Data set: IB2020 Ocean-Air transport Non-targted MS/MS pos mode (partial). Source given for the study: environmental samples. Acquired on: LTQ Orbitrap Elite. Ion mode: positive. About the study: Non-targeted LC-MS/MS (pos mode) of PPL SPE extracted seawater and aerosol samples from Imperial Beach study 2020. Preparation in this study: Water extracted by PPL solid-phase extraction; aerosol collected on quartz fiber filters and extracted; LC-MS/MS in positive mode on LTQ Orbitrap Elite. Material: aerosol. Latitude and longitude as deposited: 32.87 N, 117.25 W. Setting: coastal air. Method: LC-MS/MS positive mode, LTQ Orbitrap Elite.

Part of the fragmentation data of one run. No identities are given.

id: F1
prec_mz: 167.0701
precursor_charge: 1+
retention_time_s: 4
mz_array: [167.073, 139.075, 79.054, 121.065, 149.059, 125.060, 149.096, 149.023, 121.101, 107.049, 139.039, 93.070, 123.044, 107.085]
intensity_array: [999, 161, 135, 131, 124, 87, 84, 80, 69, 57, 57, 56, 48, 47]

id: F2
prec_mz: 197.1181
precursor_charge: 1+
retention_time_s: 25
mz_array: [197.115, 179.106, 151.074, 135.116, 179.069, 137.059, 151.109, 137.094, 169.063, 168.846, 171.952, 140.881, 56.031, 109.063]
intensity_array: [999, 594, 256, 206, 192, 143, 136, 127, 97, 94, 92, 86, 81, 77]

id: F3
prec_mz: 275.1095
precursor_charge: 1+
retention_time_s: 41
mz_array: [275.109, 215.069, 217.104, 257.188, 151.038, 257.116, 229.157, 215.106, 257.153, 123.043, 272.002, 144.093, 131.084, 243.067]
intensity_array: [999, 32, 31, 24, 22, 21, 21, 20, 18, 14, 13, 13, 13, 13]

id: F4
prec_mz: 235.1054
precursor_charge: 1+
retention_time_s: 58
mz_array: [235.105, 151.038, 111.053, 207.053, 217.158, 217.121, 175.075, 189.090, 175.111, 163.027, 217.084, 207.100, 189.127, 161.095]
intensity_array: [999, 512, 170, 125, 31, 30, 28, 27, 27, 27, 26, 21, 20, 20]

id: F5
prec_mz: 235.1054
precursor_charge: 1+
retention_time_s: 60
mz_array: [235.106, 151.038, 111.053, 207.053, 217.157, 217.084, 217.121, 163.026, 175.110, 131.973, 175.074, 189.089, 193.121, 207.100]
intensity_array: [999, 484, 154, 130, 40, 28, 27, 23, 23, 21, 21, 21, 19, 19]

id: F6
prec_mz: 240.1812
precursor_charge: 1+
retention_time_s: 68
mz_array: [216.915, 124.957, 102.985, 119.862, 112.887, 134.073, 66.967, 116.886, 67.057]
intensity_array: [999, 992, 934, 879, 876, 874, 755, 741, 702]

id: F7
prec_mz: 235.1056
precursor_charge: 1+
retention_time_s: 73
mz_array: [235.105, 151.038, 111.053, 217.121, 217.158, 175.111, 203.070, 175.074, 189.090, 193.085, 207.100, 217.086, 189.127, 119.085]
intensity_array: [999, 493, 177, 37, 32, 24, 24, 22, 21, 20, 19, 19, 16, 14]

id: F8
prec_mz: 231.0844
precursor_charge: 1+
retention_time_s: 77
mz_array: [231.083, 213.091, 189.090, 203.106, 213.127, 203.069, 185.094, 189.127, 189.054, 173.078, 175.075, 157.101, 185.132, 171.117]
intensity_array: [999, 21, 17, 16, 15, 15, 14, 12, 11, 10, 9, 8, 8, 7]

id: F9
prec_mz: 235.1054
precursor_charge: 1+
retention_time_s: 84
mz_array: [235.105, 151.039, 111.053, 175.112, 217.121, 217.084, 217.159, 175.075, 179.106, 207.101, 189.090, 175.147, 161.095, 203.069]
intensity_array: [999, 502, 164, 34, 30, 29, 27, 23, 20, 20, 20, 16, 16, 14]

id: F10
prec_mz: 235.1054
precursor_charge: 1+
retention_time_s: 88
mz_array: [235.106, 151.038, 111.053, 217.122, 217.157, 189.090, 217.086, 175.111, 207.101, 203.070, 175.075, 161.096, 147.117, 159.116]
intensity_array: [999, 445, 174, 35, 29, 24, 24, 20, 18, 17, 15, 14, 13, 12]

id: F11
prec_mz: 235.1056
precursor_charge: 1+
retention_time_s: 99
mz_array: [235.106, 151.038, 111.053, 217.121, 217.085, 193.086, 175.112, 217.159, 175.076, 179.107, 189.127, 193.122, 189.091, 131.974]
intensity_array: [999, 510, 175, 34, 31, 22, 21, 20, 19, 18, 17, 17, 16, 15]

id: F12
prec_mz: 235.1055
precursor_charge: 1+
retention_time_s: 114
mz_array: [235.107, 151.038, 111.053, 217.157, 175.075, 161.096, 217.123, 189.127, 217.087, 189.092, 207.101, 179.106, 193.122, 189.164]
intensity_array: [999, 519, 164, 36, 26, 22, 22, 22, 21, 21, 20, 18, 17, 16]

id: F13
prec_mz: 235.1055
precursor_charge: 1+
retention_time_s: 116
mz_array: [235.107, 151.038, 111.053, 217.085, 217.159, 175.075, 175.112, 217.123, 189.091, 189.128, 207.102, 161.096, 165.090, 189.053]
intensity_array: [999, 477, 153, 27, 26, 23, 22, 17, 16, 14, 14, 12, 12, 12]

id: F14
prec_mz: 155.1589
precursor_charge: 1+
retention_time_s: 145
mz_array: [155.159, 121.098, 92.060, 91.054, 131.974, 109.064, 113.963, 137.059, 95.049]
intensity_array: [999, 730, 250, 161, 44, 35, 29, 23, 20]

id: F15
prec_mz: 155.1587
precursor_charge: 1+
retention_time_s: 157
mz_array: [155.159, 121.098, 92.060, 91.054, 131.974, 109.064, 113.963, 137.059]
intensity_array: [999, 734, 262, 167, 28, 21, 19, 16]

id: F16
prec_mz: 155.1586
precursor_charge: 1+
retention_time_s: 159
mz_array: [155.158, 121.098, 92.060, 91.054, 131.974, 93.066]
intensity_array: [999, 743, 280, 165, 18, 16]

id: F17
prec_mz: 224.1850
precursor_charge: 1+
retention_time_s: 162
mz_array: [206.117, 200.972, 206.081, 192.102, 155.974, 164.106, 165.090, 159.158, 206.153, 123.045, 152.022, 219.034, 177.956, 122.018]
intensity_array: [999, 313, 201, 175, 173, 148, 133, 109, 105, 101, 91, 90, 90, 88]

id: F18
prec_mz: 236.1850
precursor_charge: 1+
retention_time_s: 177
mz_array: [152.042, 218.081, 111.053, 218.117, 218.154, 64.908, 176.069, 102.012, 85.997, 57.023, 67.970, 126.017, 71.004]
intensity_array: [999, 787, 679, 644, 537, 353, 270, 250, 239, 231, 231, 228, 211]

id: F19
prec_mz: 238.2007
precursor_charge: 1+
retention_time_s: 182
mz_array: [220.095, 220.170, 165.144, 220.134, 199.098, 179.069, 86.947, 97.065, 95.988, 168.865, 102.004, 56.895]
intensity_array: [999, 806, 696, 571, 415, 288, 281, 268, 261, 256, 251, 248]

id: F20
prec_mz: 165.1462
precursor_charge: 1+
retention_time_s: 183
mz_array: [165.146, 147.080, 137.096, 123.080, 119.085, 131.085, 137.060, 141.978]
intensity_array: [999, 13, 12, 12, 9, 8, 6, 5]

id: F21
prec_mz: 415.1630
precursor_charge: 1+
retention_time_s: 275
mz_array: [263.080, 245.069, 209.078, 255.120, 283.115, 223.094, 123.041, 267.120, 261.041, 195.099, 197.078, 183.062, 181.083, 286.095]
intensity_array: [999, 420, 346, 307, 204, 156, 122, 96, 81, 74, 65, 59, 52, 50]

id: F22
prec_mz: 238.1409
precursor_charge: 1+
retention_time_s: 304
mz_array: [238.142, 220.135, 210.160, 178.086, 206.080, 146.167, 132.027, 62.926, 62.940, 80.959, 59.984]
intensity_array: [999, 131, 80, 79, 65, 48, 40, 38, 36, 35, 33]

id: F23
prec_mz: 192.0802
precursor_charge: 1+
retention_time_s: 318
mz_array: [192.080, 169.064, 167.082, 160.076, 168.978, 152.059, 164.107, 145.065]
intensity_array: [999, 374, 17, 15, 12, 10, 10, 8]

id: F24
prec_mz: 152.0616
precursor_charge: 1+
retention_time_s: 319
mz_array: [152.062, 145.064, 150.046, 103.054, 146.068, 127.054]
intensity_array: [999, 21, 14, 11, 10, 8]

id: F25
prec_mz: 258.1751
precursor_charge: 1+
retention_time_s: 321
mz_array: [169.092, 168.089, 167.085, 214.040, 240.105, 75.092, 238.041, 152.064, 243.806, 147.038, 69.890, 86.948, 95.869, 59.055]
intensity_array: [999, 733, 414, 233, 153, 108, 107, 97, 94, 92, 91, 90, 89, 87]

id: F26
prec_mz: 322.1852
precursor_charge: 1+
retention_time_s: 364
mz_array: [152.107, 135.080, 304.191, 193.170, 304.162, 295.059, 319.961, 262.113, 304.022, 97.117, 91.860, 316.132]
intensity_array: [999, 750, 741, 454, 379, 332, 322, 295, 286, 278, 278, 256]

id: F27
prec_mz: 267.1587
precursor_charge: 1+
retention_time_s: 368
mz_array: [267.156, 169.085, 249.147, 123.080, 109.064, 239.070, 121.101, 239.106, 249.166, 209.116, 203.143, 231.136, 221.152, 185.132]
intensity_array: [999, 706, 328, 327, 192, 189, 180, 166, 164, 151, 139, 137, 137, 128]

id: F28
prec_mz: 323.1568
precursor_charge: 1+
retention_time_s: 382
mz_array: [323.154, 180.063, 166.083, 305.170, 291.157, 263.125, 263.161, 137.096, 305.076, 265.139, 277.177, 195.099, 295.093, 198.073]
intensity_array: [999, 326, 69, 25, 24, 19, 15, 13, 13, 12, 11, 10, 10, 9]

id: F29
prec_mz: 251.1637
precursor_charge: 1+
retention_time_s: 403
mz_array: [251.162, 233.153, 205.158, 191.142, 123.080, 193.122, 215.142, 191.106, 147.116, 163.111, 187.147, 233.118, 219.101, 223.113]
intensity_array: [999, 181, 102, 70, 63, 60, 52, 44, 43, 42, 40, 35, 34, 33]

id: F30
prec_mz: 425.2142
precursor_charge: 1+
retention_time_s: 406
mz_array: [425.209, 123.041, 237.108, 295.149, 293.134, 209.077, 267.119, 193.082, 239.088, 197.078, 181.083, 253.140, 235.129, 137.057]
intensity_array: [999, 150, 128, 98, 81, 78, 77, 76, 69, 69, 68, 64, 62, 60]

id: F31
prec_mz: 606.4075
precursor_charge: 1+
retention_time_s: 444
mz_array: [606.406, 363.224, 419.287, 184.073, 193.132, 428.446, 158.027, 542.722, 148.916, 451.243, 260.186, 302.888, 403.162, 458.190]
intensity_array: [999, 258, 162, 99, 11, 10, 7, 7, 7, 6, 6, 6, 6, 6]

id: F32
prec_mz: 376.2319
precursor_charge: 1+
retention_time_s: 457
mz_array: [113.059, 213.109, 155.068, 344.190, 134.996, 100.912, 209.887, 172.069, 358.204, 222.017, 139.073, 99.874, 62.044, 78.898]
intensity_array: [999, 841, 456, 279, 168, 138, 136, 135, 131, 130, 128, 127, 124, 118]

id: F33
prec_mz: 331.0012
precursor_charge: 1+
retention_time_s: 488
mz_array: [98.984, 176.989, 116.994, 174.992, 181.085, 151.038, 100.988, 140.010, 159.041]
intensity_array: [999, 165, 96, 89, 83, 45, 27, 24, 21]

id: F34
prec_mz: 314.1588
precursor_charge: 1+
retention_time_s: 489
mz_array: [180.114, 254.161, 219.138, 238.136, 212.151, 195.117, 167.107, 155.069, 266.259, 165.090, 296.134, 81.002, 170.899, 296.168]
intensity_array: [999, 897, 840, 820, 622, 469, 402, 299, 286, 284, 283, 281, 280, 274]

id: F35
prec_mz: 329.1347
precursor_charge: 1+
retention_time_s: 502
mz_array: [268.262, 329.135]
intensity_array: [999, 631]

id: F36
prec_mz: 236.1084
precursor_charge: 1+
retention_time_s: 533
mz_array: [236.108, 152.042, 111.053, 224.061, 192.056, 216.056, 220.051, 112.056]
intensity_array: [999, 445, 148, 27, 24, 24, 13, 12]

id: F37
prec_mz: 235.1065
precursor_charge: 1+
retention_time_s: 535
mz_array: [235.106, 151.039, 111.053, 152.042]
intensity_array: [999, 468, 176, 18]

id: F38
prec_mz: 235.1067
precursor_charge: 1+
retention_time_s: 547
mz_array: [235.105, 151.038, 111.053, 217.158, 189.163, 175.148]
intensity_array: [999, 439, 163, 21, 15, 12]

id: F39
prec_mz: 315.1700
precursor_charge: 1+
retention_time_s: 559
mz_array: [315.170, 170.085, 154.108, 186.164, 153.102, 114.961, 181.086, 171.089]
intensity_array: [999, 673, 348, 35, 33, 26, 18, 16]

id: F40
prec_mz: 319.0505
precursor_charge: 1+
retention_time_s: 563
mz_array: [319.051, 301.215, 242.161, 220.125, 273.184, 301.179, 123.116, 273.219, 109.101, 223.111, 95.085, 259.205, 301.250, 121.101]
intensity_array: [999, 20, 16, 11, 9, 9, 8, 8, 8, 7, 7, 7, 6, 6]

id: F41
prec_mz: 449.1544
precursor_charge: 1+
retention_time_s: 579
mz_array: [426.138, 444.149, 421.133, 403.122, 449.153, 408.124, 431.312, 243.048, 271.077, 383.098, 369.296, 387.322, 95.085, 193.084]
intensity_array: [999, 892, 838, 192, 154, 125, 57, 55, 54, 48, 45, 45, 45, 39]

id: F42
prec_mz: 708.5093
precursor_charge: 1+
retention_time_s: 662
mz_array: [293.998, 268.944, 69.093, 136.827, 227.117, 337.936, 66.883, 186.137, 80.895]
intensity_array: [999, 770, 703, 702, 650, 631, 612, 594, 591]

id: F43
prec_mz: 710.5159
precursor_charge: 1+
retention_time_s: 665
mz_array: [553.333, 497.270, 496.267, 552.329, 609.396, 495.267, 608.392, 440.202, 441.206, 551.320, 665.451, 562.884, 604.014, 218.081]
intensity_array: [999, 779, 722, 515, 443, 139, 111, 73, 69, 65, 56, 39, 38, 34]

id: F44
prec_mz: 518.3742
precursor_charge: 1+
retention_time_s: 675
mz_array: [518.370, 361.191, 417.250, 80.874, 442.528, 373.983, 255.088, 177.808, 299.876, 92.875, 84.062, 177.858, 138.922, 275.312]
intensity_array: [999, 82, 53, 47, 29, 29, 28, 28, 27, 27, 26, 25, 24, 24]

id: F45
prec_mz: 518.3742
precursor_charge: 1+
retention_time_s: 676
mz_array: [361.191, 518.369, 417.253, 473.317, 305.127, 77.883, 469.474, 505.828, 71.022, 241.031, 296.279, 497.853, 251.271]
intensity_array: [999, 886, 767, 244, 39, 33, 24, 22, 21, 21, 20, 20, 20]

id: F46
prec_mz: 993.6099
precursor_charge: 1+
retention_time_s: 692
mz_array: [993.607, 535.322, 481.272, 681.370, 313.235, 183.010, 211.246, 499.907, 108.874, 730.186, 897.552, 881.471, 599.430, 87.045]
intensity_array: [999, 143, 115, 108, 88, 52, 39, 39, 38, 36, 35, 35, 32, 31]

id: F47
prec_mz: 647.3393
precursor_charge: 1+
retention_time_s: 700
mz_array: [647.338, 385.175, 527.386, 84.077, 71.980, 572.043, 183.930, 498.672, 200.940, 409.234, 419.134, 284.194, 578.738, 404.015]
intensity_array: [999, 133, 49, 23, 23, 22, 22, 21, 20, 20, 20, 19, 19, 18]

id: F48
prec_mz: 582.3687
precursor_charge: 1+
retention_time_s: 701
mz_array: [537.310, 467.232, 397.156, 327.076, 516.246, 174.110]
intensity_array: [999, 608, 185, 28, 26, 25]

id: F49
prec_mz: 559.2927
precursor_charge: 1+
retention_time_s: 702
mz_array: [559.288, 385.174, 301.887, 259.962, 114.891, 125.155, 380.737, 125.875, 345.063]
intensity_array: [999, 259, 48, 47, 46, 42, 42, 41, 39]

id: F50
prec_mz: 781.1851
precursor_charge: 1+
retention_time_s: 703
mz_array: [781.184, 693.216, 476.425, 506.038, 71.967, 442.258, 696.793, 646.220, 501.018, 244.931, 196.899, 70.991]
intensity_array: [999, 55, 54, 52, 52, 51, 49, 49, 48, 47, 46, 46]

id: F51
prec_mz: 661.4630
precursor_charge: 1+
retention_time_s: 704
mz_array: [661.458, 489.352, 405.222, 195.098, 467.371, 383.238, 173.115, 109.100, 547.461, 385.171, 561.477, 627.896, 401.843, 509.454]
intensity_array: [999, 761, 456, 184, 136, 56, 53, 47, 41, 38, 37, 34, 33, 25]

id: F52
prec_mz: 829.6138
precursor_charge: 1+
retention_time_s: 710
mz_array: [531.363, 829.611, 657.505, 321.236, 337.272, 741.887, 251.035, 195.099, 110.913, 114.885, 199.018, 518.620, 549.958, 739.180]
intensity_array: [999, 631, 369, 245, 135, 90, 82, 74, 58, 57, 55, 54, 54, 54]

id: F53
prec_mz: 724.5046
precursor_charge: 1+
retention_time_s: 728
mz_array: [567.321, 511.258, 623.383, 495.264, 605.373, 549.309, 551.326, 439.202, 661.436, 529.265, 493.244, 585.326, 679.435, 455.192]
intensity_array: [999, 897, 352, 299, 220, 198, 161, 131, 99, 76, 68, 60, 43, 42]

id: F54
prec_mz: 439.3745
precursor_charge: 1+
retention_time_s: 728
mz_array: [439.374, 383.139, 327.077, 371.161, 327.203, 106.115, 187.901, 76.041, 251.947, 80.915, 132.093, 355.157, 221.207, 183.188]
intensity_array: [999, 123, 114, 43, 7, 7, 7, 6, 6, 6, 6, 6, 6, 6]

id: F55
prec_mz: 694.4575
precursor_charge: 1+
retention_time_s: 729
mz_array: [537.274, 593.338, 387.170, 363.170, 419.237, 311.295, 309.279, 443.234, 694.466, 621.884, 649.395, 70.025, 435.394, 292.709]
intensity_array: [999, 612, 547, 278, 153, 143, 139, 126, 124, 93, 92, 67, 61, 60]

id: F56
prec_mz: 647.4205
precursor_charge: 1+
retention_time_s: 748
mz_array: [535.295, 591.357, 479.232, 142.939, 572.210, 79.920, 204.121, 185.022, 185.076, 541.577, 173.162, 72.099, 482.059, 56.967]
intensity_array: [999, 985, 215, 46, 44, 44, 44, 44, 43, 43, 42, 42, 41, 40]

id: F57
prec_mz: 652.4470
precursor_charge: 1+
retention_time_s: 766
mz_array: [495.264, 551.327, 439.203, 607.384, 311.295, 297.276, 445.899, 374.362, 56.895]
intensity_array: [999, 441, 151, 62, 39, 25, 23, 21, 20]

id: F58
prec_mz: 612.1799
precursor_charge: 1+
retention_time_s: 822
mz_array: [357.066, 355.068, 239.093, 356.069, 91.057, 299.059, 301.057, 167.055, 285.008, 375.076, 241.091, 287.008, 420.992, 240.095]
intensity_array: [999, 644, 559, 389, 378, 355, 316, 305, 239, 228, 201, 198, 191, 166]

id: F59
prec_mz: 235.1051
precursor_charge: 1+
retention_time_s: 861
mz_array: [235.106, 151.038, 111.053, 217.157, 211.927, 189.127, 226.894, 175.112, 189.091, 217.086, 175.075, 193.121, 131.973]
intensity_array: [999, 515, 162, 25, 16, 15, 13, 13, 13, 12, 11, 11, 10]

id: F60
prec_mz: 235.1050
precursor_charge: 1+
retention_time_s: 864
mz_array: [235.106, 151.038, 111.053, 217.121, 217.157, 211.927, 189.127, 131.974, 217.085, 175.075, 207.101, 226.893, 193.121, 179.107]
intensity_array: [999, 506, 181, 27, 23, 20, 17, 16, 16, 13, 13, 12, 11, 11]

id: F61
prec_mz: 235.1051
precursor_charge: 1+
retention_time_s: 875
mz_array: [235.106, 151.038, 111.053, 217.157, 217.122, 217.086, 175.111, 199.147, 175.075, 207.101, 131.974, 211.927, 189.091, 177.090]
intensity_array: [999, 474, 153, 22, 19, 14, 14, 13, 12, 12, 11, 11, 11, 10]

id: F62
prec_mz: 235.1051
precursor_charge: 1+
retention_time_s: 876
mz_array: [235.106, 151.038, 111.053, 189.090, 217.085, 217.121, 217.158, 211.927, 175.147, 193.085, 175.074, 189.126, 193.121, 207.100]
intensity_array: [999, 443, 156, 19, 18, 16, 15, 12, 12, 11, 10, 10, 10, 10]

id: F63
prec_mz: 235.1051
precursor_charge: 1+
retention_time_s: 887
mz_array: [235.106, 151.038, 111.053, 217.158, 217.122, 189.090, 217.085, 211.926, 161.095, 175.111, 179.107, 175.074, 131.974, 189.127]
intensity_array: [999, 464, 168, 20, 19, 17, 16, 14, 13, 12, 11, 11, 10, 10]

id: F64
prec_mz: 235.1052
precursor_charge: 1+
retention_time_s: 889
mz_array: [235.106, 151.038, 111.053, 217.158, 217.085, 175.110, 217.121, 175.074, 211.927, 189.090, 119.085]
intensity_array: [999, 480, 179, 23, 16, 14, 14, 12, 11, 11, 10]

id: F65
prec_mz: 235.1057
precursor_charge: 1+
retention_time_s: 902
mz_array: [235.106, 151.038, 111.053, 217.121, 217.157, 175.147, 175.075, 189.091, 217.085, 179.106, 175.112]
intensity_array: [999, 486, 159, 24, 17, 17, 15, 15, 13, 12, 10]

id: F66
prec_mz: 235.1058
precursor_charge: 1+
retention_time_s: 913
mz_array: [235.106, 151.038, 111.053, 189.089, 189.163, 217.158, 207.100, 217.085, 175.112, 217.123, 189.127, 193.122, 175.147, 133.101]
intensity_array: [999, 468, 184, 39, 31, 30, 29, 29, 27, 27, 26, 23, 22, 21]

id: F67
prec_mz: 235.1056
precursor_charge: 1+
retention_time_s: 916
mz_array: [235.106, 151.038, 111.053, 217.158, 193.123, 175.148, 193.086, 175.074, 217.086, 217.122, 189.090, 207.101, 179.106, 189.127]
intensity_array: [999, 449, 179, 47, 43, 43, 41, 38, 37, 37, 34, 29, 22, 22]

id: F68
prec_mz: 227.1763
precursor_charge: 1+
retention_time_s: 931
mz_array: [227.175, 100.112, 209.164, 199.075, 199.110, 141.921, 212.019, 178.210, 193.887, 62.896, 117.138]
intensity_array: [999, 525, 426, 45, 24, 20, 19, 15, 15, 15, 15]
